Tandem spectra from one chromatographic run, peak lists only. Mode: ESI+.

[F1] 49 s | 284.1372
# mz | RA
176.059 | 1.000
109.063 | 0.666
254.115 | 0.602
110.063 | 0.247
123.082 | 0.246
148.061 | 0.225
220.115 | 0.224
118.050 | 0.187
255.112 | 0.140
83.030 | 0.121

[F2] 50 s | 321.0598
# mz | RA
159.015 | 1.000
160.015 | 0.091
106.054 | 0.050
121.050 | 0.034
261.028 | 0.033
166.082 | 0.032
180.965 | 0.024
182.980 | 0.019
277.008 | 0.019
262.987 | 0.016

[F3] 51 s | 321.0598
# mz | RA
95.052 | 1.000
130.054 | 0.923
183.134 | 0.842
261.123 | 0.828
122.061 | 0.817
61.003 | 0.768
121.050 | 0.695
85.016 | 0.492
173.049 | 0.491
107.042 | 0.473

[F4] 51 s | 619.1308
# mz | RA
321.052 | 1.000
322.053 | 0.279
619.125 | 0.273
452.974 | 0.250
159.013 | 0.249
472.115 | 0.153
290.132 | 0.139
324.114 | 0.123
196.113 | 0.105
439.984 | 0.089

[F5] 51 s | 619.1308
# mz | RA
321.047 | 1.000
159.016 | 0.412
322.055 | 0.350
574.142 | 0.262
323.084 | 0.162
408.075 | 0.142
324.046 | 0.130
321.955 | 0.097
323.058 | 0.075
144.095 | 0.073

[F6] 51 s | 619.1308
# mz | RA
159.014 | 1.000
264.042 | 0.251
324.122 | 0.251
304.065 | 0.219
327.091 | 0.209
321.036 | 0.178
140.053 | 0.138
160.017 | 0.135
373.066 | 0.112
322.088 | 0.097

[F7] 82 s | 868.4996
# mz | RA
868.503 | 1.000
430.114 | 0.008
568.590 | 0.006

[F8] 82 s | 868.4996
# mz | RA
868.503 | 1.000
447.121 | 0.006
853.292 | 0.005
382.292 | 0.005

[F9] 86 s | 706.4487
# mz | RA
706.449 | 1.000

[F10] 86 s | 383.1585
# mz | RA
301.108 | 1.000
253.081 | 0.839
92.047 | 0.263
105.055 | 0.240
115.072 | 0.237
310.073 | 0.214
98.052 | 0.204
255.146 | 0.196
325.249 | 0.171
122.060 | 0.170

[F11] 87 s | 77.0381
# mz | RA
51.015 | 1.000
52.021 | 0.185
63.014 | 0.096
53.028 | 0.087
63.988 | 0.025

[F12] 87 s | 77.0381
# mz | RA
51.016 | 1.000
53.031 | 0.175
50.007 | 0.127
52.019 | 0.060

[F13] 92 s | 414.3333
# mz | RA
98.082 | 1.000
95.071 | 0.165
197.114 | 0.131
55.045 | 0.117
121.044 | 0.108
130.047 | 0.105
150.109 | 0.101
198.116 | 0.091
251.177 | 0.085
110.086 | 0.076

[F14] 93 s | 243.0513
# mz | RA
108.067 | 1.000
204.061 | 0.752
161.089 | 0.583
105.057 | 0.492
79.044 | 0.489

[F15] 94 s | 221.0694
# mz | RA
167.047 | 1.000
140.039 | 0.941
139.042 | 0.730
109.064 | 0.625
193.065 | 0.582
192.060 | 0.565
166.050 | 0.533
84.068 | 0.515
78.035 | 0.491
168.055 | 0.455

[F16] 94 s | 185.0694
# mz | RA
122.089 | 1.000
121.054 | 0.858
167.049 | 0.662
103.043 | 0.547
160.066 | 0.296
158.023 | 0.240
145.051 | 0.237
139.062 | 0.228
158.085 | 0.113
90.068 | 0.090

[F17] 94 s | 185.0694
# mz | RA
167.051 | 1.000
130.055 | 0.305
119.071 | 0.213
144.070 | 0.186
85.018 | 0.185
140.035 | 0.163
72.038 | 0.160
81.058 | 0.150
168.072 | 0.140
170.049 | 0.125

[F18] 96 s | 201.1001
# mz | RA
105.057 | 1.000
97.027 | 0.506
58.055 | 0.234
176.094 | 0.218
79.042 | 0.201
95.072 | 0.193
160.069 | 0.150
119.038 | 0.145
56.040 | 0.144
66.021 | 0.138

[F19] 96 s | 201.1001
# mz | RA
77.027 | 1.000
105.059 | 0.547
91.042 | 0.485
67.007 | 0.398
103.044 | 0.380
117.044 | 0.353
160.056 | 0.337
79.043 | 0.327
55.043 | 0.316
97.027 | 0.310

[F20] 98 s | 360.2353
# mz | RA
144.054 | 1.000
342.216 | 0.481
294.193 | 0.423
343.219 | 0.307
96.036 | 0.173
145.054 | 0.146
126.043 | 0.143
232.158 | 0.139
324.200 | 0.132
325.211 | 0.125

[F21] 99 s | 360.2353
# mz | RA
96.034 | 1.000
83.076 | 0.427
97.094 | 0.320
69.060 | 0.317
72.034 | 0.315
55.047 | 0.279
150.075 | 0.254
317.243 | 0.214
124.064 | 0.186
109.017 | 0.186

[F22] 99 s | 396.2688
# mz | RA
378.245 | 1.000
382.209 | 0.577
379.171 | 0.466
211.086 | 0.358
273.055 | 0.358
101.048 | 0.352
338.186 | 0.256
172.120 | 0.247
58.056 | 0.243
340.121 | 0.239

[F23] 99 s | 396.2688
# mz | RA
93.059 | 1.000
86.083 | 0.820
136.056 | 0.800
396.267 | 0.751
57.024 | 0.554
98.091 | 0.553
334.034 | 0.523
71.062 | 0.473
105.055 | 0.469
280.173 | 0.423

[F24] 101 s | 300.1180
# mz | RA
185.118 | 1.000
178.116 | 0.972
163.067 | 0.967
144.042 | 0.930
269.147 | 0.536
270.152 | 0.512
272.150 | 0.459
176.062 | 0.370
282.136 | 0.256
141.029 | 0.254

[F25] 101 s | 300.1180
# mz | RA
140.062 | 1.000
134.046 | 0.919
121.053 | 0.784
135.032 | 0.758
151.061 | 0.681
201.128 | 0.519
184.086 | 0.516
151.026 | 0.454
255.992 | 0.418
153.133 | 0.391

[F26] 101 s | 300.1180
# mz | RA
259.045 | 1.000
79.042 | 0.836
212.077 | 0.667
97.055 | 0.620
68.038 | 0.589
180.106 | 0.525
147.033 | 0.520
103.042 | 0.503
84.066 | 0.490
144.071 | 0.470

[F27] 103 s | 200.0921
# mz | RA
77.032 | 1.000
91.049 | 0.627
55.048 | 0.484
63.014 | 0.438
121.058 | 0.405
158.088 | 0.367
58.058 | 0.359
170.055 | 0.347
115.046 | 0.330
80.042 | 0.326

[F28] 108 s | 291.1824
# mz | RA
105.058 | 1.000
55.044 | 0.689
79.043 | 0.579
81.057 | 0.414
67.044 | 0.392
69.058 | 0.352
57.059 | 0.331
95.073 | 0.275
93.057 | 0.273
106.060 | 0.241

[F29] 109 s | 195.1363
# mz | RA
71.075 | 1.000
79.042 | 0.669
91.040 | 0.509
107.072 | 0.455
69.020 | 0.438
93.058 | 0.404
69.057 | 0.363
125.044 | 0.357
55.007 | 0.341
67.042 | 0.329

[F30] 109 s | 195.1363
# mz | RA
77.027 | 1.000
91.042 | 0.542
79.040 | 0.374
51.011 | 0.301
55.044 | 0.296
83.035 | 0.288
55.006 | 0.272
65.029 | 0.235
53.029 | 0.156
103.040 | 0.149

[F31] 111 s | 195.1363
# mz | RA
81.058 | 1.000
168.062 | 0.863
57.056 | 0.764
67.046 | 0.661
71.072 | 0.623
167.059 | 0.388
153.084 | 0.352
79.040 | 0.321
137.118 | 0.281
118.968 | 0.278

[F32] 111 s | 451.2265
# mz | RA
84.066 | 1.000
232.109 | 0.992
154.066 | 0.971
395.157 | 0.897
123.099 | 0.864
339.087 | 0.769
451.222 | 0.762
122.047 | 0.650
171.100 | 0.644
325.142 | 0.599

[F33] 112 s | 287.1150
# mz | RA
131.057 | 1.000
147.105 | 0.920
135.102 | 0.737
191.094 | 0.639
272.087 | 0.468
203.164 | 0.447
218.125 | 0.405
223.114 | 0.402
272.231 | 0.381
149.121 | 0.364

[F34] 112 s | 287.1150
# mz | RA
204.070 | 1.000
243.083 | 0.632
91.042 | 0.406
167.048 | 0.356
67.045 | 0.352
229.063 | 0.347
232.067 | 0.334
271.075 | 0.324
255.078 | 0.301
69.061 | 0.289

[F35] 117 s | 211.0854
# mz | RA
169.070 | 1.000
193.070 | 0.791
167.053 | 0.354
139.043 | 0.141
194.067 | 0.134
170.077 | 0.123
58.064 | 0.084
196.067 | 0.084
81.012 | 0.054
193.803 | 0.044

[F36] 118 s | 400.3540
# mz | RA
98.083 | 1.000
81.040 | 0.394
106.061 | 0.372
56.038 | 0.366
126.111 | 0.337
99.090 | 0.242
312.077 | 0.237
109.086 | 0.178
105.019 | 0.170
274.200 | 0.135

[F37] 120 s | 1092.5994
# mz | RA
1092.609 | 1.000
578.253 | 0.026
1048.573 | 0.026
1085.756 | 0.014
1023.563 | 0.009
1087.260 | 0.008

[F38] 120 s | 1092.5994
# mz | RA
1092.609 | 1.000
821.247 | 0.016
1086.862 | 0.012
743.396 | 0.011
561.334 | 0.010
528.414 | 0.010
1048.628 | 0.008
694.447 | 0.006

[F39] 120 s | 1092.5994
# mz | RA
1092.607 | 1.000
465.190 | 0.050
933.497 | 0.043
674.539 | 0.038
1048.584 | 0.037
531.347 | 0.031
688.241 | 0.026
604.844 | 0.026
155.074 | 0.023
307.130 | 0.022

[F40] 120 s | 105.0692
# mz | RA
77.033 | 1.000
79.049 | 0.600
78.034 | 0.194
91.047 | 0.161
80.043 | 0.141
66.027 | 0.114
103.046 | 0.055
67.047 | 0.037

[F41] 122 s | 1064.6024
# mz | RA
1064.613 | 1.000
898.287 | 0.029
798.063 | 0.020
597.359 | 0.018
154.069 | 0.014
576.920 | 0.010
434.479 | 0.008
191.972 | 0.008
1007.334 | 0.007
826.866 | 0.005

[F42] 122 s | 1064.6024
# mz | RA
1064.612 | 1.000
716.436 | 0.026
1045.967 | 0.021
1050.602 | 0.018
669.492 | 0.018
652.429 | 0.013
1059.670 | 0.013
1060.963 | 0.012
1020.600 | 0.011
421.044 | 0.007

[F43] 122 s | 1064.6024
# mz | RA
1064.611 | 1.000
934.609 | 0.068
462.296 | 0.037
986.532 | 0.036
335.199 | 0.031
1021.554 | 0.030
778.505 | 0.030
892.626 | 0.025
332.196 | 0.022
1020.558 | 0.021

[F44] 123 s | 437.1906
# mz | RA
437.186 | 1.000
119.081 | 0.405
345.206 | 0.371
115.034 | 0.334
303.106 | 0.212
124.079 | 0.148
171.052 | 0.130
181.077 | 0.056

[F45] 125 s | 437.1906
# mz | RA
151.100 | 1.000
189.803 | 0.668
318.237 | 0.558
421.295 | 0.508
328.088 | 0.490
303.100 | 0.412
369.358 | 0.286
332.238 | 0.283
71.076 | 0.261
239.151 | 0.233

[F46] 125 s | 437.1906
# mz | RA
303.108 | 1.000
279.143 | 0.902
103.065 | 0.589
317.083 | 0.519
183.084 | 0.484
74.086 | 0.479
151.097 | 0.430
60.069 | 0.420
138.044 | 0.394
289.236 | 0.379

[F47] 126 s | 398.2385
# mz | RA
120.071 | 1.000
382.191 | 0.654
119.076 | 0.510
187.128 | 0.487
284.148 | 0.442
98.044 | 0.357
103.026 | 0.332
91.042 | 0.261

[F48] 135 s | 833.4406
# mz | RA
833.449 | 1.000
499.284 | 0.201
521.265 | 0.185
357.151 | 0.056
205.077 | 0.031
500.279 | 0.024
69.074 | 0.020
351.144 | 0.016
500.379 | 0.014
499.691 | 0.012

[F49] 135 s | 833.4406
# mz | RA
499.291 | 1.000
521.267 | 0.572
833.440 | 0.536
500.289 | 0.398
522.275 | 0.222
357.144 | 0.216
358.146 | 0.140
501.292 | 0.123
221.135 | 0.076
351.140 | 0.064

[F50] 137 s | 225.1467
# mz | RA
165.125 | 1.000
225.145 | 0.628
79.052 | 0.293
166.133 | 0.276
199.124 | 0.263
169.093 | 0.238
179.138 | 0.185
207.142 | 0.140
165.159 | 0.138
137.129 | 0.058

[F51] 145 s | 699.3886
# mz | RA
699.394 | 1.000
169.042 | 0.078
531.283 | 0.016

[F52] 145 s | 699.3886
# mz | RA
699.393 | 1.000
315.101 | 0.312
137.065 | 0.152
409.287 | 0.094
239.166 | 0.090
555.341 | 0.079
408.289 | 0.073
407.279 | 0.066
587.500 | 0.057
338.918 | 0.057

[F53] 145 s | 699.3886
# mz | RA
315.105 | 1.000
409.292 | 0.849
239.158 | 0.287
407.272 | 0.256
555.345 | 0.146
410.290 | 0.127
385.215 | 0.124
169.045 | 0.117
699.383 | 0.100
237.140 | 0.088

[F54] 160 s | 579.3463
# mz | RA
265.178 | 1.000
435.307 | 0.658
411.235 | 0.323
187.057 | 0.196
169.048 | 0.150
436.311 | 0.150
266.180 | 0.098
237.148 | 0.055
85.026 | 0.051
412.243 | 0.051

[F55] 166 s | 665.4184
# mz | RA
665.425 | 1.000
553.329 | 0.168
554.344 | 0.041
281.134 | 0.025
555.350 | 0.024
407.275 | 0.023
579.393 | 0.021
555.617 | 0.011
496.282 | 0.009
352.292 | 0.008

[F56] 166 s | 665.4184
# mz | RA
553.333 | 1.000
665.424 | 0.733
554.339 | 0.278
555.344 | 0.090
407.269 | 0.060
383.200 | 0.050
281.146 | 0.045
560.260 | 0.040
495.288 | 0.035
392.337 | 0.033

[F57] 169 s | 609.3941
# mz | RA
293.208 | 1.000
463.339 | 0.818
609.399 | 0.328
439.263 | 0.326
464.339 | 0.254
187.056 | 0.201
294.213 | 0.191
169.046 | 0.132
440.267 | 0.082
265.175 | 0.081

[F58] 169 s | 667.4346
# mz | RA
667.440 | 1.000
555.348 | 0.184
556.350 | 0.053
281.142 | 0.014
388.789 | 0.012
410.310 | 0.007
409.302 | 0.007

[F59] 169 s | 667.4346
# mz | RA
555.352 | 1.000
667.442 | 0.694
556.355 | 0.337
557.344 | 0.061
409.287 | 0.059
281.135 | 0.042
133.090 | 0.026
558.366 | 0.024
385.215 | 0.022
239.154 | 0.021

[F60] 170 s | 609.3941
# mz | RA
463.338 | 1.000
609.388 | 0.659
464.334 | 0.519
60.054 | 0.483
440.262 | 0.397
439.271 | 0.272
267.193 | 0.223
309.318 | 0.219
411.235 | 0.194
239.162 | 0.185

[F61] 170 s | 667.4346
# mz | RA
667.442 | 1.000
555.349 | 0.224
556.350 | 0.056
497.297 | 0.044
281.135 | 0.043
410.288 | 0.040
409.286 | 0.032
653.474 | 0.030
385.227 | 0.023
89.057 | 0.017

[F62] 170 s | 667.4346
# mz | RA
281.136 | 1.000
409.291 | 0.444
555.350 | 0.393
667.441 | 0.292
239.157 | 0.227
497.305 | 0.194
239.167 | 0.172
556.354 | 0.160
282.139 | 0.121
410.294 | 0.120

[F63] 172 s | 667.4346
# mz | RA
667.441 | 1.000
311.292 | 0.025
187.052 | 0.021
497.302 | 0.012
281.134 | 0.012
274.702 | 0.009
557.384 | 0.008
396.250 | 0.008
556.342 | 0.008
409.288 | 0.008

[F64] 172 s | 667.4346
# mz | RA
281.136 | 1.000
409.289 | 0.488
239.161 | 0.366
282.137 | 0.322
497.302 | 0.272
555.354 | 0.257
667.438 | 0.251
556.354 | 0.188
410.297 | 0.173
385.221 | 0.093

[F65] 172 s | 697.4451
# mz | RA
551.394 | 1.000
317.082 | 0.822
527.320 | 0.674
381.260 | 0.615
239.164 | 0.489
697.452 | 0.479
385.218 | 0.456
407.279 | 0.449
552.395 | 0.434
335.218 | 0.419

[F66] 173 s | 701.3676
# mz | RA
701.375 | 1.000
317.087 | 0.024
59.059 | 0.023
531.237 | 0.017
407.263 | 0.015
133.085 | 0.013
532.251 | 0.010
582.442 | 0.008
127.096 | 0.008
609.341 | 0.007

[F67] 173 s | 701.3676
# mz | RA
701.374 | 1.000
408.279 | 0.050
317.080 | 0.045
409.289 | 0.044
532.241 | 0.039
407.280 | 0.036
191.131 | 0.030
517.344 | 0.029
237.145 | 0.023
531.261 | 0.019

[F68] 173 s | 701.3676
# mz | RA
317.086 | 1.000
407.278 | 0.399
318.090 | 0.270
409.294 | 0.250
237.143 | 0.144
533.253 | 0.112
319.088 | 0.098
410.295 | 0.086
408.275 | 0.086
335.094 | 0.073

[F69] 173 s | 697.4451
# mz | RA
317.081 | 1.000
407.277 | 0.641
531.236 | 0.334
171.029 | 0.145
381.258 | 0.135
527.314 | 0.129
57.068 | 0.118
297.166 | 0.115
237.141 | 0.110
528.319 | 0.105

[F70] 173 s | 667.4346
# mz | RA
667.437 | 1.000
497.296 | 0.032
59.060 | 0.015
556.342 | 0.011

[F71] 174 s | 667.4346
# mz | RA
667.442 | 1.000
71.089 | 0.070
556.342 | 0.058
555.365 | 0.054
239.168 | 0.043
409.287 | 0.042
497.321 | 0.041
281.151 | 0.038
498.329 | 0.024
453.261 | 0.019

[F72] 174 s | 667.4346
# mz | RA
281.140 | 1.000
409.285 | 0.457
555.352 | 0.373
667.428 | 0.300
282.143 | 0.298
497.299 | 0.282
240.166 | 0.241
497.316 | 0.231
109.099 | 0.213
95.087 | 0.205

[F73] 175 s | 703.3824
# mz | RA
703.391 | 1.000
317.084 | 0.019
59.059 | 0.012
409.287 | 0.010
327.252 | 0.006
173.102 | 0.005

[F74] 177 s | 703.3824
# mz | RA
703.381 | 1.000
689.331 | 0.159
318.081 | 0.131
275.075 | 0.081
53.056 | 0.079
415.341 | 0.068
421.466 | 0.065
409.285 | 0.061
317.132 | 0.058
224.062 | 0.044

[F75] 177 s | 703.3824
# mz | RA
703.386 | 1.000
317.076 | 0.242
70.073 | 0.211
531.438 | 0.199
319.087 | 0.138
231.048 | 0.133
339.158 | 0.128
423.356 | 0.118
535.247 | 0.108
442.357 | 0.101

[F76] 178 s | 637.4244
# mz | RA
637.427 | 1.000
382.285 | 0.030
352.299 | 0.018
634.658 | 0.012
492.386 | 0.009

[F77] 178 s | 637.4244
# mz | RA
637.431 | 1.000
117.089 | 0.056
239.163 | 0.052
467.292 | 0.050
492.368 | 0.046
633.518 | 0.027
593.584 | 0.023
491.386 | 0.022

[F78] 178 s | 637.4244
# mz | RA
321.238 | 1.000
491.376 | 0.390
492.385 | 0.344
265.175 | 0.317
467.281 | 0.310
274.129 | 0.226
637.416 | 0.190
535.332 | 0.161
187.057 | 0.150
181.080 | 0.144

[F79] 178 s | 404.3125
# mz | RA
150.093 | 1.000
404.315 | 0.773
151.090 | 0.224
386.296 | 0.122
125.097 | 0.118
387.310 | 0.080
389.308 | 0.078
195.118 | 0.072
89.056 | 0.058
401.990 | 0.043

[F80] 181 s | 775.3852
# mz | RA
775.386 | 1.000
391.096 | 0.332
313.213 | 0.164
392.111 | 0.078
112.045 | 0.078
665.592 | 0.069
713.453 | 0.058
619.341 | 0.054
611.347 | 0.042
608.307 | 0.042

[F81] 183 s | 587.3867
# mz | RA
587.390 | 1.000
337.253 | 0.036
453.323 | 0.018
580.956 | 0.009
227.213 | 0.009

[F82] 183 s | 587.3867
# mz | RA
587.386 | 1.000
311.072 | 0.038
133.087 | 0.033
330.204 | 0.017
489.822 | 0.013
544.138 | 0.010
443.168 | 0.006

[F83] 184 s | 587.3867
# mz | RA
587.392 | 1.000
98.073 | 0.230
250.181 | 0.198
57.069 | 0.157
82.967 | 0.095
242.282 | 0.094
161.093 | 0.080
311.296 | 0.066
303.114 | 0.057
328.218 | 0.033

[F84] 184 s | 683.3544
# mz | RA
683.357 | 1.000
59.060 | 0.266
157.121 | 0.231
532.220 | 0.140
407.276 | 0.137
341.305 | 0.109
123.083 | 0.100
623.444 | 0.085
458.297 | 0.077
680.501 | 0.073

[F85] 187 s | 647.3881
# mz | RA
647.396 | 1.000
371.791 | 0.130
633.461 | 0.102
527.609 | 0.059
383.143 | 0.022

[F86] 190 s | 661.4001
# mz | RA
661.405 | 1.000
150.910 | 0.124
607.379 | 0.111
633.421 | 0.071
555.400 | 0.069
647.563 | 0.069
285.275 | 0.066
243.286 | 0.065
91.054 | 0.061
497.150 | 0.056

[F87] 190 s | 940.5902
# mz | RA
940.579 | 1.000
933.514 | 0.112

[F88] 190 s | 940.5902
# mz | RA
298.744 | 1.000
657.145 | 0.466
59.062 | 0.379
666.364 | 0.369
239.247 | 0.347
740.135 | 0.312
837.580 | 0.297
242.284 | 0.290
117.086 | 0.272
681.403 | 0.239

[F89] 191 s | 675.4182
# mz | RA
675.426 | 1.000
675.332 | 0.006

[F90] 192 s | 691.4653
# mz | RA
691.473 | 1.000
435.234 | 0.655
436.241 | 0.163
453.247 | 0.035
323.152 | 0.018
437.245 | 0.018
87.042 | 0.018
89.059 | 0.016
107.083 | 0.016
438.236 | 0.014

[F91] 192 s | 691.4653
# mz | RA
435.236 | 1.000
436.237 | 0.274
437.243 | 0.048
453.245 | 0.048
438.240 | 0.019
115.088 | 0.016
85.027 | 0.016
71.067 | 0.014
454.255 | 0.012
291.165 | 0.011

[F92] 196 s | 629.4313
# mz | RA
629.437 | 1.000
341.301 | 0.021
611.400 | 0.020
625.899 | 0.011
612.494 | 0.008

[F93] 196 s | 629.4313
# mz | RA
629.439 | 1.000
613.473 | 0.060
349.314 | 0.060
69.067 | 0.045
321.286 | 0.037
371.098 | 0.036
341.303 | 0.033
574.367 | 0.028
626.617 | 0.027
289.221 | 0.027

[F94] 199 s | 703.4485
# mz | RA
703.458 | 1.000
434.308 | 0.007

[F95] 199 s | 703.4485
# mz | RA
703.458 | 1.000
703.615 | 0.010
703.674 | 0.010
703.195 | 0.006

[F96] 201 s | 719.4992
# mz | RA
719.508 | 1.000
435.234 | 0.137
436.240 | 0.019
437.234 | 0.007

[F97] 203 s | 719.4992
# mz | RA
719.500 | 1.000
435.229 | 0.175
328.265 | 0.141
436.233 | 0.070
367.271 | 0.059
357.266 | 0.054
175.132 | 0.040
717.728 | 0.033
717.441 | 0.016
717.237 | 0.016

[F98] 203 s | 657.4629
# mz | RA
657.468 | 1.000
654.776 | 0.025
405.290 | 0.016
601.387 | 0.013
267.200 | 0.012
71.087 | 0.012
641.459 | 0.009
642.427 | 0.008
598.296 | 0.008
317.914 | 0.007

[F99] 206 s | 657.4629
# mz | RA
261.104 | 1.000
307.261 | 0.836
439.326 | 0.549
245.232 | 0.502
648.981 | 0.455
649.995 | 0.383
83.081 | 0.317
337.225 | 0.257
537.457 | 0.252
655.586 | 0.151

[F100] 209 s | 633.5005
# mz | RA
633.503 | 1.000
629.764 | 0.057
321.240 | 0.054
151.113 | 0.048
309.105 | 0.044
223.160 | 0.037
628.965 | 0.031
378.219 | 0.030
257.760 | 0.030
579.449 | 0.029

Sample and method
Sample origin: Antarctic bacteria
Instrument: Agilent QTOF
Medium: GYA
Treatment: untreated control
Project: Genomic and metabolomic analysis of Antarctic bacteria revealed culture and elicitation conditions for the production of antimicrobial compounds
